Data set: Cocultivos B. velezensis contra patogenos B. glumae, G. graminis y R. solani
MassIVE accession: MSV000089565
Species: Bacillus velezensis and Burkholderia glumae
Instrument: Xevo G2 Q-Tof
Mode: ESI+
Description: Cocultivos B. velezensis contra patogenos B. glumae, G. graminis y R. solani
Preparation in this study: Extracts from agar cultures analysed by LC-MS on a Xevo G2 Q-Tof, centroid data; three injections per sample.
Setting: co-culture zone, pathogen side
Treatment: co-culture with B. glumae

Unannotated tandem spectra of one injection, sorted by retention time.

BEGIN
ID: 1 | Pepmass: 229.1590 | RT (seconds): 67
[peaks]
• 70.068=26
• 71.069=2
• 82.067=2
• 84.047=12
• 85.042=5
• 97.080=2
• 98.059=5
• 113.112=3
• 117.060=3
• 125.074=100
• 126.077=5
• 132.084=5
• 142.125=3
• 144.085=4
• 153.104=9
• 174.130=5
• 181.100=44
• 182.106=3
END

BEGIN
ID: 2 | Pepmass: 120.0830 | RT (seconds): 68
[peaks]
• 65.042=34
• 74.017=4
• 76.017=3
• 77.041=100
• 78.038=85
• 79.045=3
• 80.052=50
• 91.058=46
• 92.055=44
• 93.044=4
• 93.060=9
• 94.034=4
• 94.068=10
• 96.045=4
• 102.050=4
• 103.058=53
• 105.042=6
• 106.029=4
• 106.071=12
• 117.062=3
• 118.064=4
• 120.086=13
END

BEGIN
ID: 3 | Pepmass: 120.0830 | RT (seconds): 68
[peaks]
• 55.058=4
• 65.041=94
• 74.019=4
• 77.040=100
• 78.036=83
• 79.043=23
• 79.054=4
• 80.047=22
• 80.053=72
• 82.070=5
• 89.034=4
• 91.059=42
• 92.054=41
• 93.078=8
• 94.068=5
• 96.047=4
• 102.043=8
• 102.052=8
• 103.058=55
• 104.061=6
• 107.075=8
• 118.070=4
END

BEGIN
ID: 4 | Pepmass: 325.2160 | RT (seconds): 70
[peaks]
• 97.079=80
• 98.082=4
• 109.079=12
• 110.086=7
• 123.093=5
• 165.141=6
• 209.878=4
• 211.148=100
• 212.153=7
• 237.161=3
• 279.213=4
• 325.216=64
END

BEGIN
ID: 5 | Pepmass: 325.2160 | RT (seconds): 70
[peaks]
• 97.078=83
• 98.081=2
• 109.078=12
• 110.085=3
• 123.095=6
• 154.079=3
• 165.142=7
• 209.874=5
• 211.148=100
• 212.151=9
• 237.163=4
• 279.210=4
• 325.216=67
END

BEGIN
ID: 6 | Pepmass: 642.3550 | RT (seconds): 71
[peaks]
• 70.068=3
• 100.079=100
• 101.081=2
• 142.090=10
• 170.084=69
• 171.088=6
• 197.130=2
• 217.136=8
• 229.158=40
• 230.162=3
• 267.137=5
END

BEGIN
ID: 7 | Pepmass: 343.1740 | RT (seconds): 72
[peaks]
• 70.069=3
• 79.056=3
• 85.031=3
• 87.028=11
• 97.079=48
• 98.084=3
• 103.057=8
• 105.001=2
• 105.038=2
• 107.050=3
• 109.079=4
• 110.088=4
• 123.094=8
• 133.035=21
• 134.034=2
• 135.092=2
• 197.123=3
• 197.137=3
• 211.148=100
• 212.152=12
• 245.134=7
• 343.173=9
END

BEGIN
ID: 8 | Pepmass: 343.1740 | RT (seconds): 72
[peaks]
• 87.029=8
• 97.079=45
• 103.058=8
• 107.054=4
• 109.080=4
• 123.094=4
• 133.034=20
• 165.140=2
• 197.135=4
• 211.148=100
• 212.150=9
• 245.133=6
• 343.170=5
END

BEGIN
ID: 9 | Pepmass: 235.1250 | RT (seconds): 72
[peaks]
• 70.069=8
• 81.047=15
• 82.055=10
• 83.063=20
• 91.056=2
• 93.048=32
• 95.064=3
• 98.067=3
• 103.056=4
• 110.074=100
• 111.077=4
• 118.065=11
• 119.076=13
• 120.083=4
• 121.043=2
• 121.077=2
• 162.106=6
• 235.129=2
END

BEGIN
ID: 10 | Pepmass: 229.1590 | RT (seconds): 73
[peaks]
• 70.069=32
• 84.046=6
• 86.100=16
• 91.058=9
• 91.115=6
• 94.064=28
• 103.048=18
• 107.055=6
• 109.080=9
• 113.110=5
• 115.058=6
• 118.072=8
• 124.114=6
• 125.075=100
• 128.055=12
• 128.068=11
• 130.064=24
• 142.125=23
• 153.105=7
• 156.100=8
• 181.102=33
• 186.093=10
END

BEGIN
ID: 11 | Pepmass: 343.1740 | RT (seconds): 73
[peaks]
• 70.069=2
• 87.028=11
• 89.042=3
• 97.079=53
• 98.080=2
• 103.058=6
• 109.078=9
• 110.077=2
• 112.077=2
• 123.093=4
• 133.034=26
• 155.080=3
• 156.142=3
• 165.139=2
• 197.133=4
• 211.148=100
• 212.153=8
• 245.134=6
• 282.278=2
• 343.176=7
END

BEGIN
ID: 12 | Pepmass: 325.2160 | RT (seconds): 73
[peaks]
• 97.079=88
• 98.081=5
• 109.078=16
• 110.087=7
• 123.095=6
• 154.079=2
• 165.141=9
• 209.879=7
• 211.148=100
• 212.149=10
• 227.888=2
• 237.164=6
• 279.214=5
• 325.217=78
END

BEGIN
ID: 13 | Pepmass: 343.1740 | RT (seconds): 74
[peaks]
• 77.040=5
• 79.059=6
• 86.096=6
• 87.029=9
• 95.064=5
• 97.079=66
• 100.079=3
• 103.059=10
• 105.001=4
• 109.084=6
• 133.035=30
• 151.127=4
• 153.069=4
• 154.076=4
• 156.142=17
• 197.131=17
• 209.877=3
• 211.148=100
• 212.149=13
• 245.132=11
• 246.139=4
• 343.174=4
END

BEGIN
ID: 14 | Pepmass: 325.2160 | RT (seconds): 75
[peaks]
• 97.079=77
• 98.082=4
• 109.078=13
• 110.088=7
• 123.094=7
• 154.075=2
• 165.141=6
• 209.876=7
• 211.148=100
• 212.149=7
• 237.165=3
• 279.210=3
• 325.217=75
END

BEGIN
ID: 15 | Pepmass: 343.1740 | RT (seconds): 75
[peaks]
• 70.066=9
• 87.029=4
• 95.070=4
• 97.080=46
• 100.080=4
• 103.056=18
• 107.053=9
• 109.079=15
• 131.055=8
• 133.035=30
• 142.126=5
• 154.074=4
• 156.140=22
• 165.146=4
• 197.130=27
• 211.148=100
• 212.148=6
• 245.134=11
• 246.135=4
• 258.900=4
• 261.193=6
• 343.177=5
END

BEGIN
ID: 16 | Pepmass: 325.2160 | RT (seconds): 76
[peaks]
• 97.079=79
• 98.082=4
• 109.079=16
• 110.087=5
• 123.094=8
• 165.142=6
• 209.875=7
• 211.148=100
• 212.150=6
• 227.887=3
• 237.164=4
• 279.211=3
• 325.217=75
END

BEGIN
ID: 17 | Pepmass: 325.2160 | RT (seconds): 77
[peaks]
• 70.066=2
• 95.063=2
• 97.079=71
• 98.083=5
• 109.079=14
• 110.087=7
• 123.095=8
• 154.078=4
• 165.142=8
• 209.878=14
• 211.148=100
• 212.152=7
• 227.885=7
• 237.165=5
• 279.213=5
• 325.217=82
END

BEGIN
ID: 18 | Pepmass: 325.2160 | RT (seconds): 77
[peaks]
• 97.079=81
• 98.084=4
• 109.079=12
• 110.086=4
• 123.094=8
• 165.142=10
• 209.878=16
• 211.148=100
• 212.150=15
• 223.150=5
• 227.887=7
• 237.163=6
• 245.898=3
• 279.210=5
• 325.216=93
END

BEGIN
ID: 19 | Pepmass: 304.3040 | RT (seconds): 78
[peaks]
• 91.050=2
• 207.877=2
• 212.240=100
• 213.242=15
• 304.304=10
END

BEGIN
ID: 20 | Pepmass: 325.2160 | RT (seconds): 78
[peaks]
• 70.069=3
• 72.085=2
• 95.061=3
• 97.079=81
• 98.081=6
• 109.078=15
• 110.088=5
• 123.094=7
• 149.110=2
• 154.079=2
• 165.143=6
• 168.092=2
• 207.888=2
• 209.878=23
• 210.878=3
• 211.148=100
• 212.152=9
• 227.888=6
• 237.166=7
• 279.210=4
• 325.217=78
END

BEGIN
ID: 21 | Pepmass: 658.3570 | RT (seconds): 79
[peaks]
• 70.068=10
• 82.068=6
• 104.056=5
• 126.095=23
• 144.106=13
• 154.091=24
• 170.120=17
• 183.116=10
• 193.102=8
• 209.132=12
• 211.111=9
• 227.142=44
• 229.159=100
• 230.163=12
• 237.128=27
• 253.158=6
• 255.138=15
• 271.170=29
• 272.175=8
• 281.152=36
• 282.160=5
• 299.164=19
END

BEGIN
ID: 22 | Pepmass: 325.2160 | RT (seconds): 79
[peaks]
• 70.068=4
• 97.079=86
• 98.082=5
• 109.079=16
• 110.086=8
• 123.096=7
• 135.093=3
• 154.076=2
• 154.091=3
• 165.140=11
• 207.884=3
• 209.876=24
• 211.147=100
• 212.152=9
• 225.887=2
• 227.889=12
• 237.163=6
• 245.897=3
• 279.208=6
• 325.217=92
END

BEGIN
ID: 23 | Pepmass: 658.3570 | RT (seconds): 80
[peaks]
• 70.068=12
• 82.068=6
• 112.077=6
• 126.094=23
• 144.103=10
• 154.088=16
• 170.120=19
• 183.114=17
• 193.099=8
• 209.133=11
• 211.115=6
• 227.142=49
• 228.144=4
• 229.159=100
• 230.162=15
• 237.127=31
• 255.138=16
• 271.171=51
• 272.177=4
• 281.155=37
• 299.163=23
• 412.184=5
END

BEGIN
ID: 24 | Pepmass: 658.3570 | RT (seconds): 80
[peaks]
• 70.068=17
• 82.068=10
• 84.084=7
• 126.094=20
• 144.106=9
• 154.090=17
• 165.107=8
• 170.120=22
• 183.116=8
• 193.102=8
• 209.131=10
• 211.112=8
• 227.142=44
• 228.146=8
• 229.158=100
• 230.162=7
• 237.128=23
• 255.136=11
• 271.170=42
• 281.153=41
• 299.162=26
• 300.164=7
END

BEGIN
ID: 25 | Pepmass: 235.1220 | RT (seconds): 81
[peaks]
• 70.067=8
• 77.043=2
• 81.047=13
• 82.055=10
• 83.063=17
• 91.057=7
• 93.048=23
• 95.063=4
• 103.058=6
• 110.074=100
• 111.076=5
• 118.068=14
• 119.075=17
• 120.083=14
• 120.950=2
• 121.080=3
• 149.074=3
• 162.102=5
• 217.117=2
END

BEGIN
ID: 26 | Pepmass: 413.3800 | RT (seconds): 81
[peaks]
• 122.101=4
• 140.110=100
• 141.113=7
• 158.120=11
• 296.298=74
• 297.302=14
• 308.298=2
• 326.308=18
• 327.314=3
END

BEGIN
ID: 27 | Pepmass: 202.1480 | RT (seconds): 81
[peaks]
• 69.068=15
• 70.067=100
• 71.076=11
• 79.051=18
• 80.053=15
• 81.069=10
• 82.067=27
• 85.100=9
• 86.108=13
• 87.069=28
• 94.067=10
• 96.084=42
• 100.079=53
• 101.044=16
• 103.057=15
• 107.053=21
• 108.086=9
• 117.059=13
• 128.147=9
• 134.064=13
• 135.072=21
• 156.144=90
END

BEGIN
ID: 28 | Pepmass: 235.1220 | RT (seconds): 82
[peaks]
• 70.067=9
• 79.057=3
• 81.047=7
• 82.056=14
• 83.063=23
• 91.058=13
• 93.048=22
• 93.072=3
• 98.062=6
• 103.056=23
• 104.061=3
• 105.073=4
• 110.074=100
• 111.076=3
• 117.060=7
• 118.068=24
• 119.075=40
• 120.083=37
• 121.043=2
• 121.088=5
• 156.083=3
• 162.106=6
END

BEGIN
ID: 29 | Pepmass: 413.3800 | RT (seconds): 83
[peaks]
• 70.067=12
• 72.083=13
• 82.069=12
• 88.079=16
• 96.087=2
• 97.091=15
• 98.098=4
• 100.078=100
• 101.083=5
• 122.098=6
• 128.107=2
• 140.110=98
• 141.113=7
• 158.120=10
• 184.122=2
• 296.299=49
• 297.303=8
• 308.299=2
• 326.312=8
END

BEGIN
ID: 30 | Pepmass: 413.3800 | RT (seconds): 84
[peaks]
• 122.098=3
• 123.087=6
• 135.092=2
• 140.109=100
• 141.113=6
• 153.108=2
• 157.142=4
• 158.117=13
• 162.117=4
• 171.107=2
• 173.104=2
• 245.124=6
• 256.261=2
• 266.174=2
• 270.183=3
• 296.298=60
• 297.303=14
• 326.309=20
• 389.205=3
END

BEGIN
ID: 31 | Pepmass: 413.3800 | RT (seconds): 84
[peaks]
• 68.051=4
• 70.068=40
• 72.085=10
• 82.069=10
• 88.079=26
• 91.058=3
• 95.089=4
• 96.085=6
• 97.092=16
• 98.063=4
• 98.097=5
• 100.079=98
• 101.083=4
• 122.097=9
• 140.110=100
• 141.113=8
• 156.141=4
• 158.087=4
• 158.122=8
• 296.299=29
• 297.300=9
• 326.313=10
END

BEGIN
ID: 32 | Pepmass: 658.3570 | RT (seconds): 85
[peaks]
• 70.066=12
• 82.066=19
• 126.093=18
• 127.093=6
• 144.104=13
• 154.089=12
• 167.082=7
• 170.121=24
• 183.114=11
• 193.104=8
• 209.133=14
• 211.112=13
• 227.142=46
• 229.158=100
• 230.158=12
• 237.128=32
• 238.129=5
• 253.161=11
• 255.135=18
• 271.168=28
• 281.154=25
• 299.164=34
END

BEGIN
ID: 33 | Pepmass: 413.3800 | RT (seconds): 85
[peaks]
• 114.091=5
• 122.100=7
• 128.110=3
• 139.124=3
• 140.110=100
• 141.112=16
• 148.118=2
• 154.128=3
• 156.143=3
• 157.135=5
• 157.155=2
• 158.121=22
• 159.126=2
• 200.191=2
• 209.874=3
• 296.299=56
• 297.303=7
• 308.297=6
• 326.306=9
• 348.379=2
• 352.329=3
• 352.722=2
END

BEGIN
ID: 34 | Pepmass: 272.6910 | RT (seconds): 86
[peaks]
• 91.056=14
• 143.077=23
• 144.082=39
• 156.084=59
• 157.091=70
• 158.099=53
• 160.105=17
• 164.097=20
• 170.099=21
• 171.109=100
• 174.132=40
• 178.114=29
• 182.102=15
• 184.118=27
• 185.120=24
• 186.128=70
• 198.131=42
• 200.146=14
• 235.129=15
• 237.149=14
• 250.156=31
• 265.181=17
END

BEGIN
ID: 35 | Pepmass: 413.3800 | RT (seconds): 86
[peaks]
• 68.051=4
• 70.068=100
• 72.083=10
• 82.068=13
• 88.077=15
• 94.066=3
• 95.093=8
• 96.083=22
• 97.091=13
• 98.065=4
• 100.079=83
• 110.106=4
• 114.093=5
• 128.106=5
• 140.109=74
• 141.113=8
• 156.148=3
• 158.121=14
• 272.290=3
• 296.297=30
• 308.295=5
• 326.301=9
END

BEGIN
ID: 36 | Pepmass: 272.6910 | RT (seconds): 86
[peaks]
• 103.058=17
• 122.012=21
• 131.914=33
• 132.087=17
• 135.096=19
• 144.083=40
• 150.079=22
• 156.084=30
• 157.086=67
• 158.101=89
• 163.091=32
• 170.099=31
• 171.108=100
• 172.115=20
• 174.130=22
• 178.117=38
• 184.112=27
• 186.128=46
• 198.132=55
• 199.137=32
• 234.125=17
• 250.154=26
END

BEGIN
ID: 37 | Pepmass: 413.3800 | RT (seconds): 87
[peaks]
• 70.068=100
• 72.088=6
• 82.068=9
• 88.078=14
• 96.083=11
• 97.090=24
• 97.102=7
• 100.078=92
• 101.079=6
• 122.096=10
• 140.110=90
• 141.109=7
• 152.100=13
• 156.141=20
• 158.118=13
• 173.121=8
• 191.988=8
• 211.140=5
• 228.860=6
• 296.299=51
• 297.291=10
• 308.305=9
END

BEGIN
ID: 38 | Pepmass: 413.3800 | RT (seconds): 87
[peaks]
• 70.067=63
• 71.070=13
• 72.085=19
• 83.083=23
• 88.079=13
• 97.091=18
• 100.078=100
• 111.055=8
• 112.059=12
• 122.101=14
• 131.990=19
• 132.049=11
• 136.065=9
• 140.111=67
• 141.112=8
• 149.997=7
• 156.137=21
• 158.120=15
• 227.096=7
• 296.303=19
• 326.304=20
• 345.127=8
END

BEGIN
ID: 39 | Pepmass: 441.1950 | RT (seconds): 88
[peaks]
• 111.061=18
• 118.077=5
• 133.064=5
• 134.098=10
• 140.109=6
• 157.105=5
• 158.104=15
• 166.077=6
• 174.130=46
• 211.040=13
• 227.880=5
• 301.171=38
• 306.241=6
• 315.176=6
• 316.214=6
• 317.196=5
• 331.221=100
• 332.227=17
• 343.224=16
• 347.821=10
• 352.184=7
• 441.194=18
END

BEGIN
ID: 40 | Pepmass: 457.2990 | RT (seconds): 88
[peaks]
• 97.085=2
• 111.057=48
• 112.057=4
• 132.083=4
• 134.099=5
• 135.080=3
• 145.088=3
• 159.107=5
• 171.109=2
• 174.130=100
• 175.134=10
• 244.150=2
• 284.180=14
• 299.180=3
• 331.220=6
• 332.217=4
• 441.268=8
• 442.273=4
END

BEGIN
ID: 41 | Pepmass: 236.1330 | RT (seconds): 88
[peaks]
• 81.047=11
• 82.055=15
• 83.062=29
• 87.067=4
• 91.054=10
• 92.055=4
• 93.047=28
• 95.062=4
• 98.063=5
• 103.056=16
• 110.073=100
• 117.061=4
• 118.068=17
• 119.075=18
• 120.080=6
• 132.046=5
• 136.056=5
• 137.076=7
• 149.910=6
• 151.925=5
• 162.102=5
• 190.129=5
END

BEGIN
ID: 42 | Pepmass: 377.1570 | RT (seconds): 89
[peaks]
• 75.030=4
• 85.032=6
• 87.027=19
• 95.061=3
• 97.079=51
• 98.082=4
• 103.056=21
• 104.058=4
• 107.051=15
• 123.094=7
• 131.053=7
• 133.036=44
• 135.094=3
• 138.957=3
• 153.067=5
• 174.131=5
• 193.096=3
• 200.083=3
• 229.104=8
• 245.133=100
• 246.137=17
• 377.156=14
END

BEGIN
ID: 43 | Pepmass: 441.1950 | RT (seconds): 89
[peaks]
• 105.072=12
• 107.053=11
• 115.056=11
• 118.063=10
• 133.076=14
• 135.083=10
• 140.109=28
• 141.112=27
• 143.118=12
• 152.065=20
• 158.099=10
• 173.097=23
• 174.130=17
• 183.015=10
• 189.147=12
• 193.039=14
• 211.039=10
• 231.114=10
• 323.311=11
• 331.219=50
• 439.397=12
• 441.192=100
END

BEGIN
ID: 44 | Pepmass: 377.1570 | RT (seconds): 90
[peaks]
• 77.042=3
• 79.058=4
• 85.030=3
• 87.029=8
• 88.031=3
• 97.079=36
• 103.056=37
• 107.051=8
• 109.077=3
• 110.091=2
• 115.019=3
• 123.083=6
• 131.054=8
• 133.037=28
• 157.097=2
• 180.055=3
• 199.121=5
• 245.017=3
• 245.132=100
• 246.138=9
• 247.139=3
• 377.153=14
END

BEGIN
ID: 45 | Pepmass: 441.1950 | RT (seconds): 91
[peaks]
• 100.077=7
• 105.075=21
• 107.050=9
• 115.056=15
• 122.099=7
• 129.073=11
• 133.067=44
• 135.013=6
• 140.110=100
• 141.111=52
• 145.073=11
• 155.017=8
• 158.122=10
• 159.122=10
• 173.100=9
• 193.035=19
• 211.045=26
• 322.316=10
• 323.314=38
• 324.315=8
• 353.330=18
• 441.191=78
END

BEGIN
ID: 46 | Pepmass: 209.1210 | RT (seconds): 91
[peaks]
• 77.040=12
• 79.054=2
• 91.057=3
• 95.050=8
• 107.052=100
• 108.056=7
• 115.057=3
• 135.084=16
END

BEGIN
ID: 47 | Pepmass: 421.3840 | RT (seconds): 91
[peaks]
• 65.037=8
• 72.084=5
• 78.046=4
• 95.050=5
• 97.079=6
• 100.078=10
• 107.052=52
• 108.055=22
• 117.058=27
• 118.064=18
• 119.062=5
• 135.085=100
• 136.087=71
• 137.093=12
• 174.103=9
• 179.086=8
• 207.152=4
• 210.125=6
• 239.021=5
• 339.065=8
• 383.050=5
• 405.308=4
END

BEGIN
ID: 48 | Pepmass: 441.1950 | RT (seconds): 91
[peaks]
• 70.069=15
• 72.083=21
• 82.067=11
• 88.077=13
• 96.087=15
• 97.091=23
• 100.079=100
• 101.081=22
• 105.073=97
• 107.052=15
• 120.997=10
• 133.068=46
• 135.083=15
• 140.110=59
• 141.111=34
• 158.121=16
• 193.034=13
• 211.043=16
• 322.314=10
• 323.316=15
• 353.325=10
• 441.195=38
END

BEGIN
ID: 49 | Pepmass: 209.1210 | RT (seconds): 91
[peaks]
• 77.041=10
• 91.053=4
• 95.052=7
• 107.052=100
• 108.055=5
• 135.081=15
END

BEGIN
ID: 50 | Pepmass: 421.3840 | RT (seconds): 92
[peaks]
• 82.068=3
• 85.084=5
• 91.059=5
• 95.054=7
• 97.082=11
• 107.052=70
• 108.055=19
• 117.058=16
• 118.059=28
• 122.096=8
• 123.084=4
• 135.084=100
• 136.086=38
• 137.094=8
• 145.067=3
• 174.098=6
• 174.129=9
• 175.086=3
• 191.109=6
• 209.121=7
• 210.083=12
• 251.108=8
END

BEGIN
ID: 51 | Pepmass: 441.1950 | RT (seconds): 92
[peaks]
• 105.074=16
• 107.049=12
• 115.060=8
• 131.051=11
• 133.067=30
• 135.085=12
• 140.110=43
• 141.113=45
• 163.021=11
• 173.098=11
• 177.044=9
• 183.019=7
• 193.033=14
• 211.045=29
• 220.022=10
• 231.056=7
• 249.061=10
• 309.100=7
• 322.306=7
• 323.321=23
• 353.331=7
• 441.192=100
END

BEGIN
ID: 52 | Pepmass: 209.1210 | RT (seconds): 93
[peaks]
• 77.042=8
• 78.989=2
• 79.055=2
• 91.057=3
• 95.051=13
• 107.051=100
• 108.056=3
• 115.055=3
• 135.084=16
END

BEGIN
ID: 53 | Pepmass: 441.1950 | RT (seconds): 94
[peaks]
• 105.073=53
• 107.052=12
• 122.108=19
• 133.067=45
• 135.013=11
• 140.110=77
• 141.114=37
• 142.117=13
• 151.091=26
• 163.022=14
• 167.112=15
• 173.097=21
• 174.101=12
• 183.019=11
• 184.111=13
• 193.030=30
• 211.049=17
• 251.131=11
• 269.109=12
• 277.122=16
• 323.314=23
• 441.191=100
END

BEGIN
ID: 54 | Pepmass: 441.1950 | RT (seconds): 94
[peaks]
• 70.069=23
• 72.085=28
• 100.079=28
• 101.081=29
• 105.072=64
• 105.085=41
• 115.054=34
• 124.109=27
• 133.067=51
• 134.074=34
• 140.110=100
• 158.132=26
• 186.002=50
• 186.116=23
• 193.030=33
• 211.043=39
• 240.147=22
• 323.315=25
• 332.087=71
• 348.822=24
• 353.326=28
• 441.199=83
END

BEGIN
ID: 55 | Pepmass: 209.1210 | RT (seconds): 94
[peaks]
• 70.071=7
• 70.959=8
• 77.041=11
• 78.987=11
• 91.056=8
• 95.051=6
• 95.084=8
• 107.052=100
• 108.059=14
• 120.051=10
• 120.948=5
• 122.950=5
• 130.061=6
• 130.074=22
• 131.069=12
• 132.040=6
• 132.062=5
• 135.085=14
• 136.087=8
• 144.083=8
• 154.065=6
• 172.076=11
END

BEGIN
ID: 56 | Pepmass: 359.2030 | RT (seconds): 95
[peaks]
• 103.057=7
• 109.080=3
• 123.094=4
• 131.052=7
• 153.071=9
• 165.142=5
• 197.108=2
• 199.125=4
• 211.148=100
• 212.081=3
• 212.147=13
• 245.131=26
• 268.142=2
• 313.188=2
• 359.199=96
END

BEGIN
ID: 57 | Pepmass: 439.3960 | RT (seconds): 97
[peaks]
• 70.067=100
• 71.072=10
• 72.082=27
• 83.091=7
• 88.078=25
• 93.074=6
• 95.088=7
• 96.084=9
• 97.089=22
• 97.104=7
• 100.078=72
• 101.082=10
• 114.095=10
• 123.082=8
• 128.109=6
• 140.110=87
• 149.136=8
• 156.126=7
• 158.123=8
• 301.182=6
• 322.317=13
• 331.206=6
END

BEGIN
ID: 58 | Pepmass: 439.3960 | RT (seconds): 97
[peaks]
• 70.068=100
• 72.084=12
• 82.071=16
• 88.077=10
• 90.078=10
• 95.089=10
• 96.087=19
• 97.088=22
• 98.094=11
• 100.079=99
• 101.083=12
• 111.094=9
• 114.093=25
• 117.054=15
• 122.101=12
• 125.033=9
• 140.107=81
• 140.137=9
• 158.123=38
• 216.073=20
• 222.113=17
• 322.313=21
END

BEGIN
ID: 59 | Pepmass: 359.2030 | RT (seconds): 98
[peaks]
• 103.057=4
• 109.079=5
• 123.093=2
• 131.052=4
• 153.068=8
• 165.142=4
• 194.073=2
• 199.126=4
• 211.147=100
• 212.082=2
• 212.151=11
• 245.133=26
• 246.133=4
• 268.145=2
• 313.194=4
• 359.200=90
END

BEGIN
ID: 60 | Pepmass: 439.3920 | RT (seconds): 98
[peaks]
• 61.015=8
• 70.068=89
• 72.086=9
• 80.055=11
• 82.067=26
• 88.082=9
• 100.079=100
• 105.071=9
• 140.109=75
• 141.113=10
• 170.126=11
• 181.099=11
• 182.106=24
• 182.183=11
• 206.088=8
• 228.079=10
• 229.155=9
• 322.325=28
• 327.154=10
• 340.977=13
• 352.324=16
• 386.060=28
END

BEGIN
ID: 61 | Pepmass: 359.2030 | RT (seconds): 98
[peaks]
• 77.041=5
• 79.057=13
• 95.062=5
• 97.079=66
• 98.081=4
• 103.057=52
• 104.060=4
• 105.073=3
• 107.051=17
• 109.078=14
• 110.085=5
• 131.053=10
• 153.070=9
• 154.075=4
• 165.141=4
• 194.073=3
• 211.148=100
• 212.153=8
• 245.133=24
• 246.134=4
• 313.197=3
• 359.201=97
END

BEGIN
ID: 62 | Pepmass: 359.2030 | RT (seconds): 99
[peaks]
• 103.056=5
• 109.079=4
• 123.094=2
• 131.052=5
• 153.071=11
• 154.077=2
• 194.071=3
• 199.126=3
• 211.147=99
• 212.150=7
• 245.132=25
• 246.132=2
• 268.146=2
• 313.194=3
• 359.200=100
END

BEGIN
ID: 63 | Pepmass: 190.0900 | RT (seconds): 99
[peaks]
• 77.041=10
• 89.043=3
• 91.056=10
• 94.070=12
• 101.041=11
• 103.057=26
• 104.055=4
• 106.069=6
• 108.084=17
• 109.091=4
• 115.059=6
• 117.069=4
• 118.068=12
• 128.052=37
• 130.068=100
• 131.072=13
• 144.048=3
• 144.081=4
• 146.061=3
• 152.112=11
• 154.070=19
• 172.079=6
END
